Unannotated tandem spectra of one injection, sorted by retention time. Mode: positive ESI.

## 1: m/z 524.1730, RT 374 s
strong (>30%): 125.060 145.105 185.116 192.025 192.092 195.138 486.367 495.329 521.305 522.233

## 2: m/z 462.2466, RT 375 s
strong (>30%): 149.061 149.131 155.096 166.084 177.111 185.016 293.208 378.318 428.227 460.275

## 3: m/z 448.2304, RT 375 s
strong (>30%): 129.989 151.038 153.055 162.112 224.060 246.148 277.224 399.974 426.266 438.974

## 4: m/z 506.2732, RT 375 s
strong (>30%): 164.106 166.083 192.101 193.105 195.096 279.193 426.276
medium (5-30%): 246.954 378.187 421.210

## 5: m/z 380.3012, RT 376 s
strong (>30%): 105.069 122.096 175.145 204.135 259.201 260.093 298.223 300.234 324.226
medium (5-30%): 301.144

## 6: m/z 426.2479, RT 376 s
strong (>30%): 394.212 396.211
medium (5-30%): 129.010 171.021 188.045 190.045 340.224 395.218 395.269 397.219

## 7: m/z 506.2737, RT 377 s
strong (>30%): 164.106 192.102 434.240 448.303 471.156
medium (5-30%): 136.115 342.244 437.282 503.337 504.250

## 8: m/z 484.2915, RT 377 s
strong (>30%): 452.251 453.258 454.254
medium (5-30%): 164.108 171.023 210.110 228.084 246.090 248.089 434.248

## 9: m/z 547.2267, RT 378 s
strong (>30%): 177.068 205.125 247.210 529.378 545.297
medium (5-30%): 123.098 177.114 366.325 404.239 544.193

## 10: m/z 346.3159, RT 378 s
strong (>30%): 135.116 156.135 161.131 170.152 198.186 224.198 240.233 259.206 266.244 299.194

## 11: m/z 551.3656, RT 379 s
strong (>30%): 105.072 191.075 302.185 335.280 420.695 425.215 465.249 548.232 549.217 549.415

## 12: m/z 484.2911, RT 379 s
strong (>30%): 452.252 453.256 454.251
medium (5-30%): 164.106 173.077 174.088 179.066 246.085 455.253 481.244

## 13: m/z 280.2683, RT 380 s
strong (>30%): 142.123 149.021 151.109 156.134 165.160 168.133 184.168 189.163 235.170 278.218

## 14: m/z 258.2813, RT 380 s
strong (>30%): 207.170 258.278
medium (5-30%): 108.088 124.121 131.083 137.096 183.107 192.846 220.076 240.270

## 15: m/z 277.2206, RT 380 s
strong (>30%): 123.079 125.098 135.115 137.063 156.137 165.162 166.161 189.160 231.930 232.182

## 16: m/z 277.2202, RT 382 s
strong (>30%): 105.070 107.083 127.074 174.073 184.168 195.904 207.180 217.965 218.079 275.107

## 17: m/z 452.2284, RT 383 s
strong (>30%): 449.244 450.245
medium (5-30%): 120.990 147.043 168.049 191.108 205.090 331.193 338.187 421.201

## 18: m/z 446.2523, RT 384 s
strong (>30%): 446.243

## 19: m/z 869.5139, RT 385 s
strong (>30%): 446.242
medium (5-30%): 447.245 448.239 449.241

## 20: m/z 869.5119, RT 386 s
strong (>30%): 446.242 448.240
medium (5-30%): 447.245 449.242

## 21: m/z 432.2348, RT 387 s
strong (>30%): 123.085 125.096 211.148 226.948 242.121 323.730 341.379 426.870 429.260 430.320

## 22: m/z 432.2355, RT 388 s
strong (>30%): 226.948 395.303 429.721 430.325

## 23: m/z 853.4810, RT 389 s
strong (>30%): 432.227 434.224
medium (5-30%): 433.230 435.225 444.226 446.240

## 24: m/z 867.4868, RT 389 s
strong (>30%): 444.226 446.237
medium (5-30%): 445.230 447.237 448.238

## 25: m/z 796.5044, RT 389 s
strong (>30%): 375.250 432.223 444.227
medium (5-30%): 376.252 377.256 433.231 434.223 445.225 446.233 447.231

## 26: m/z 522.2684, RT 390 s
strong (>30%): 207.018 267.039 278.208 444.226
medium (5-30%): 194.981 209.011 279.213 295.692 446.221 520.247

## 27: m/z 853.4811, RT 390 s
strong (>30%): 432.227 434.224
medium (5-30%): 433.229 435.229 444.226

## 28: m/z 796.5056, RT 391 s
strong (>30%): 375.250 376.249 444.226
medium (5-30%): 101.064 287.863 432.226 434.225 445.228 446.222 723.390

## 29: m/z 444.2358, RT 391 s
strong (>30%): 200.073 263.138 383.152 386.262 387.278 397.165 441.261 441.773

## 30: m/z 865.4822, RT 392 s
strong (>30%): 444.227 446.225
medium (5-30%): 445.229 447.228
weak (<5%): 448.234

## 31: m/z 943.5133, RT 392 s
strong (>30%): 278.206 444.228 445.232 520.242 521.245 522.253 523.255
medium (5-30%): 279.212 446.229 524.257

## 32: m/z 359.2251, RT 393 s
strong (>30%): 299.197 300.198
medium (5-30%): 205.159 231.939 277.213 279.191 314.173 321.232 330.129 357.219

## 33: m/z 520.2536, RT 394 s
strong (>30%): 164.010 183.169 206.183 217.116 267.034 279.198 336.159 340.185 424.771 460.214

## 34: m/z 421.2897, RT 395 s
strong (>30%): 168.054 169.042 392.234
medium (5-30%): 105.068 148.074 186.065 386.273 393.234 418.269 419.274

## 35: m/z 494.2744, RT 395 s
strong (>30%): 466.233
medium (5-30%): 109.099 133.094 147.048 164.068 165.056 182.081 183.020 291.171 406.215

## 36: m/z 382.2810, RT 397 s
strong (>30%): 137.079 323.197 324.198
medium (5-30%): 105.068 261.224 305.182 318.274 342.182 345.130 354.248

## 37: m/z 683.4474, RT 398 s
strong (>30%): 162.134 229.114 243.138 270.312 298.271 382.278 445.201 447.240 526.264 583.172

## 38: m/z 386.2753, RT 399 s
strong (>30%): 384.199
medium (5-30%): 103.042 135.078 244.130 327.159 336.224 354.259 384.272
weak (<5%): 162.095 291.232

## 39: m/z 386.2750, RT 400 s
strong (>30%): 384.200
medium (5-30%): 99.084 113.038 129.094 148.903 261.227 336.228 350.165 354.245 384.283

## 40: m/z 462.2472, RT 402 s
strong (>30%): 460.256

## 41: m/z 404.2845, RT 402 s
strong (>30%): 105.078 135.080 138.092 151.104 202.927 203.054 208.014 309.673 336.261 374.299

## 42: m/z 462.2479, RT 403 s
strong (>30%): 460.257
medium (5-30%): 337.158

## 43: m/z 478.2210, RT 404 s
strong (>30%): 142.085 149.058 149.095 151.077 153.026 327.260 353.122 459.291 475.301 476.290

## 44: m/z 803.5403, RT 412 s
strong (>30%): 444.240 445.245
medium (5-30%): 382.269 398.235 416.244 446.243

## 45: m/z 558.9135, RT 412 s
strong (>30%): 379.261 379.763
medium (5-30%): 347.233 347.736 348.240 363.252 363.751 364.250 380.263
weak (<5%): 364.753

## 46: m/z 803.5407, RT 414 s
strong (>30%): 444.242
medium (5-30%): 382.271 398.235 399.236 445.245 446.243
weak (<5%): 383.275

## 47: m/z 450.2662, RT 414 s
strong (>30%): 382.271 383.272
medium (5-30%): 58.900 122.092 123.099 150.091 178.090 207.188 213.106 382.688

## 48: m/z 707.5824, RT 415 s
strong (>30%): 348.287 382.272 383.274
medium (5-30%): 349.289

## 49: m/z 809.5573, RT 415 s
strong (>30%): 382.270
medium (5-30%): 348.286 349.285 383.273 384.283 452.247 483.344
weak (<5%): 311.301 449.286 469.724

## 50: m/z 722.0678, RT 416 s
strong (>30%): 328.262 360.289
medium (5-30%): 329.263 349.288 361.290 362.267 364.255 379.263 382.264 398.244

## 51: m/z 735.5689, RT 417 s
strong (>30%): 410.255
medium (5-30%): 291.147 348.283 349.288 364.247 382.269 408.284 411.257 733.471
weak (<5%): 410.192

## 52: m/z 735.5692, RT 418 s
strong (>30%): 410.257 411.258
medium (5-30%): 348.285 349.294 408.286 413.193 414.249 527.150 535.251 733.413

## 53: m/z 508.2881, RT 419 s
strong (>30%): 147.041 161.089 235.095 275.123 287.788 345.277 411.738 442.233 489.269 505.302

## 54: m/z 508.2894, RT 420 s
strong (>30%): 506.287

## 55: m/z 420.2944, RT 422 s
strong (>30%): 75.987 143.084 149.020 189.171 209.112 272.210 286.163 299.207 365.149 390.234

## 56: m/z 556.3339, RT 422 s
strong (>30%): 220.935 226.923 244.086 279.193 287.164 312.271 376.224 431.319 456.009 554.346

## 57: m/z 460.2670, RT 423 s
strong (>30%): 122.094 179.108 213.126 307.840 370.719 409.238 428.359 447.034 457.276 458.315

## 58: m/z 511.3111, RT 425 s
strong (>30%): 235.093
medium (5-30%): 236.099 508.275 508.334 509.284
weak (<5%): 323.093

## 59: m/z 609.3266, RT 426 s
strong (>30%): 298.178 364.135 417.163 591.302
medium (5-30%): 178.124 299.181 346.120 365.139 418.164 607.353

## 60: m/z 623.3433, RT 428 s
strong (>30%): 298.178 363.127 364.137 431.178 432.174 433.175
medium (5-30%): 405.198 551.270 605.318 606.326

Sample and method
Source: Cyanobacteria
Acquired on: maXis
Preparation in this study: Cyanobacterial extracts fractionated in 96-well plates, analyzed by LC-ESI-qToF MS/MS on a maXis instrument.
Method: LC-ESI-qToF MS/MS, maXis
Dataset: Cyanobacteria
Accession: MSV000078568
